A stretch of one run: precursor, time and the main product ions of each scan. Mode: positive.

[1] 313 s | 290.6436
|m/z|intensidade|
|---|---|
|159.0335|8486|
|177.0723|8789|
|184.9687|7881|
|198.0413|7881|
|205.7957|7881|
|216.0652|8032|
|233.0808|8184|
|234.0755|9243|
|243.0732|8486|
|247.0300|10000|
|275.1554|8335|
|277.0447|7881|
|282.1461|8184|
|287.0384|7881|

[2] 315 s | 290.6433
|m/z|intensidade|
|---|---|
|160.1355|9185|
|214.9182|8267|
|216.1120|8877|
|222.0719|6021|
|228.0528|10000|
|236.0987|6836|
|238.9452|5713|
|244.0503|6021|
|248.0884|6021|
|257.9752|5815|
|262.1315|6431|
|264.1494|6631|
|265.0591|6123|
|282.1431|9897|

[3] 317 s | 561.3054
|m/z|intensidade|
|---|---|
|194.0775|822|
|246.0643|629|
|281.0992|894|
|308.1476|3130|
|324.1410|2058|
|378.2256|3452|
|380.1678|4631|
|381.1716|779|
|474.2800|636|
|475.2838|807|
|492.2915|10000|
|493.2960|2451|
|524.3254|1865|
|546.3002|693|

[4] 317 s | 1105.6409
|m/z|intensidade|
|---|---|
|216.0623|878|
|394.1375|841|
|412.1956|897|
|450.1922|953|
|452.2088|878|
|564.3118|10000|
|565.0429|953|
|565.3179|3738|
|772.6188|841|
|908.0226|972|
|1017.8063|1084|
|1036.1753|916|
|1041.8979|1159|
|1103.5981|860|

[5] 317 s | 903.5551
|m/z|intensidade|
|---|---|
|207.1398|1000|
|442.1667|1082|
|492.2925|1449|
|498.8069|1000|
|564.3116|10000|
|565.3108|4246|
|567.2896|1613|
|584.3150|1061|
|587.2961|959|
|601.8265|980|
|631.1036|1122|
|659.4036|1102|
|687.2126|1041|
|853.3124|1224|

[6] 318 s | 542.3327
|m/z|intensidade|
|---|---|
|114.0549|553|
|149.1304|441|
|167.1418|547|
|292.2284|626|
|300.1452|1105|
|302.1618|1350|
|320.2187|467|
|434.2906|363|
|506.3093|2169|
|507.3094|558|
|524.3211|10000|
|525.3249|5332|
|526.3218|932|

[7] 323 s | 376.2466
|m/z|intensidade|
|---|---|
|95.0896|212|
|136.0828|205|
|194.0764|183|
|195.1055|194|
|243.0573|183|
|244.1259|198|
|244.9413|194|
|293.8488|208|
|296.1323|226|
|339.0076|187|
|348.0919|180|
|358.2355|4114|
|359.2366|966|
|376.2461|10000|

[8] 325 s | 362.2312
|m/z|intensidade|
|---|---|
|138.0506|745|
|141.0141|897|
|159.1210|897|
|164.0544|795|
|187.1483|728|
|194.0783|1302|
|210.8945|778|
|211.0621|999|
|220.1445|728|
|245.1944|778|
|267.0194|931|
|344.2171|7734|
|345.2182|3638|
|362.2310|10000|

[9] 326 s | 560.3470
|m/z|intensidade|
|---|---|
|154.0884|2310|
|194.0835|1501|
|263.1692|1432|
|281.1691|2402|
|308.1472|3604|
|324.1393|3740|
|376.1999|1686|
|376.2592|1501|
|378.2233|10000|
|379.2184|1409|
|380.1675|7690|
|490.2679|1616|
|492.2925|5659|
|501.2983|1432|

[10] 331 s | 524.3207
|m/z|intensidade|
|---|---|
|193.1590|10000|
|194.1585|1501|
|195.1726|1091|
|290.2101|4795|
|291.2107|1831|
|302.1598|1482|
|318.2054|3271|
|319.2083|1235|
|322.2415|1296|
|432.2745|2181|
|458.2348|1193|
|466.6965|1173|
|507.2528|1173|
|522.3030|7881|

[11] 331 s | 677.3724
|m/z|intensidade|
|---|---|
|96.0842|716|
|188.9884|689|
|210.0375|757|
|290.2102|662|
|300.9438|811|
|338.0876|689|
|453.1275|919|
|492.2855|933|
|515.3271|1810|
|516.3149|1189|
|580.8087|973|
|582.9979|689|
|639.3206|757|
|677.3724|10000|

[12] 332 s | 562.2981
|m/z|intensidade|
|---|---|
|194.0800|550|
|252.1175|414|
|281.0994|420|
|288.9188|465|
|308.1429|1231|
|310.1210|476|
|376.2072|1010|
|378.1409|646|
|378.2255|499|
|380.1614|596|
|450.1716|590|
|490.2785|862|
|492.2937|658|
|562.2983|10000|

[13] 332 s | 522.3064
|m/z|intensidade|
|---|---|
|193.1580|10000|
|194.1612|3269|
|275.0311|651|
|290.2114|4253|
|291.2124|803|
|308.9445|748|
|313.0052|693|
|318.2039|1938|
|361.3090|637|
|375.2726|776|
|411.1985|748|
|418.3771|637|
|519.2194|665|
|522.3065|5957|

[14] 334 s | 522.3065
|m/z|intensidade|
|---|---|
|104.0586|729|
|193.1596|10000|
|194.1620|2581|
|200.1478|814|
|264.2242|757|
|290.2108|1515|
|302.1701|1066|
|318.2032|1444|
|365.3496|743|
|432.2671|1080|
|433.2691|1122|
|504.3203|743|
|515.7155|786|
|522.3076|3816|

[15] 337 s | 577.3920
|m/z|intensidade|
|---|---|
|194.0785|1410|
|278.1025|1353|
|281.1036|1310|
|308.1577|1007|
|322.1252|1251|
|324.1425|921|
|380.1635|2201|
|392.1677|4749|
|393.1652|2374|
|464.1898|10000|
|465.1893|1755|
|546.3058|921|
|562.2923|993|
|577.3885|1899|

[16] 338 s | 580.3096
|m/z|intensidade|
|---|---|
|281.0945|755|
|308.1471|516|
|322.1264|779|
|380.1656|1425|
|381.1721|454|
|392.1673|3401|
|393.1688|571|
|464.1889|7681|
|465.1913|2542|
|466.1952|645|
|510.3139|479|
|562.3010|1166|
|577.3897|626|
|580.3093|10000|

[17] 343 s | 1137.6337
|m/z|intensidade|
|---|---|
|217.1195|497|
|322.1267|745|
|379.1529|944|
|464.1874|3704|
|465.1900|2603|
|470.1418|566|
|562.2917|745|
|580.3097|10000|
|581.3095|3564|
|582.3095|1698|
|583.3118|705|
|760.7697|765|
|925.1525|516|
|1134.2881|507|

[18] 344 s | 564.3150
|m/z|intensidade|
|---|---|
|281.0969|637|
|308.1461|523|
|322.1259|471|
|360.2146|922|
|361.2115|637|
|378.2259|694|
|380.1654|547|
|474.2776|656|
|475.2868|604|
|492.2954|884|
|527.3307|656|
|543.3247|533|
|562.2994|1051|
|564.3132|10000|

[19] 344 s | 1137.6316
|m/z|intensidade|
|---|---|
|379.1538|429|
|380.1667|671|
|394.2203|454|
|464.1893|5479|
|465.1928|1125|
|466.2021|411|
|480.1566|520|
|562.3036|381|
|580.3085|10000|
|581.3121|3623|
|582.3148|1573|
|596.2662|424|
|602.2873|478|
|1137.6327|696|

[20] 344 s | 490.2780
|m/z|intensidade|
|---|---|
|134.0935|833|
|138.0531|800|
|152.1275|850|
|194.0760|1479|
|237.2284|850|
|270.2034|765|
|279.1542|2058|
|287.1630|901|
|362.1996|952|
|362.7096|1497|
|376.2086|2262|
|376.2597|1003|
|388.3935|765|
|490.2755|10000|

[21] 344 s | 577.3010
|m/z|intensidade|
|---|---|
|281.0983|485|
|380.1692|476|
|392.1673|1052|
|464.1895|10000|
|465.1927|1461|
|490.2772|325|
|562.2976|314|

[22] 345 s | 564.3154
|m/z|intensidade|
|---|---|
|281.0996|924|
|308.1434|912|
|322.1217|784|
|360.2140|1528|
|378.2271|1736|
|380.1682|773|
|381.1722|672|
|408.1574|605|
|474.2832|1002|
|492.2933|1758|
|493.2986|1148|
|546.3029|1058|
|562.3018|677|
|564.3126|10000|

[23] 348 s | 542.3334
|m/z|intensidade|
|---|---|
|167.1425|399|
|292.2282|817|
|302.1598|1024|
|320.2205|669|
|506.3109|680|
|507.3129|354|
|524.3224|10000|
|525.3263|2937|
|526.3286|646|

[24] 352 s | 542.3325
|m/z|intensidade|
|---|---|
|154.0829|762|
|177.1677|984|
|228.9366|762|
|254.9123|809|
|274.2228|778|
|300.1501|809|
|302.1614|2634|
|412.1933|1111|
|416.9654|762|
|506.3081|1285|
|524.3223|10000|
|525.3260|3127|
|526.3303|1444|
|540.3130|1063|

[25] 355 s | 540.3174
|m/z|intensidade|
|---|---|
|125.0797|1715|
|226.1114|1189|
|288.1936|3469|
|292.2222|1423|
|308.2321|1384|
|316.1878|2241|
|317.1910|1345|
|340.1707|2008|
|412.1964|5518|
|506.0152|1287|
|507.2944|1462|
|524.3215|10000|
|525.3218|3157|
|540.3163|7954|

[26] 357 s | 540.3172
|m/z|intensidade|
|---|---|
|226.1044|3264|
|288.1930|1362|
|301.1522|1642|
|340.1768|2090|
|412.1968|8228|
|413.1966|3003|
|434.2918|1493|
|467.2849|1567|
|506.3081|1306|
|523.3343|1716|
|524.3228|9868|
|525.3207|2351|
|537.3408|1549|
|540.3183|10000|

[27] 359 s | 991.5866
|m/z|intensidade|
|---|---|
|317.1523|173|
|348.1219|212|
|581.3500|204|
|635.3503|177|
|639.0681|200|
|721.5281|212|
|764.1388|200|
|780.2216|240|
|781.4730|220|
|889.0623|177|
|889.8696|267|
|903.2484|181|
|925.3101|192|
|991.5840|10000|

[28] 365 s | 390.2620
|m/z|intensidade|
|---|---|
|149.0256|706|
|162.9702|556|
|194.0753|583|
|209.0400|583|
|220.7562|665|
|235.2091|679|
|266.0932|611|
|350.3530|760|
|369.1968|583|
|372.2519|5493|
|373.2494|665|
|383.0144|583|
|388.2568|665|
|390.2595|10000|

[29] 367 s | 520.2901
|m/z|intensidade|
|---|---|
|120.0451|703|
|145.0652|596|
|194.0920|656|
|195.0860|644|
|290.2156|775|
|300.8569|608|
|369.2314|703|
|430.2475|882|
|431.0666|608|
|431.2608|584|
|484.7665|644|
|497.7843|894|
|517.3694|703|
|520.2863|10000|

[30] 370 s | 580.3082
|m/z|intensidade|
|---|---|
|222.0743|1323|
|281.0977|1515|
|322.1308|1292|
|324.1378|2097|
|336.1375|1946|
|351.1284|1013|
|380.1684|997|
|408.1643|10000|
|409.1635|1499|
|441.1572|1316|
|464.1899|3103|
|465.1934|1284|
|578.2982|997|
|580.3094|5845|

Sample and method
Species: Cyanobacteria
Mass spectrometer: maXis
Preparation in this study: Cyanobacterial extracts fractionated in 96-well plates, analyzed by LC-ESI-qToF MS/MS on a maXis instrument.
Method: LC-ESI-qToF MS/MS, maXis
Title: Cyanobacteria
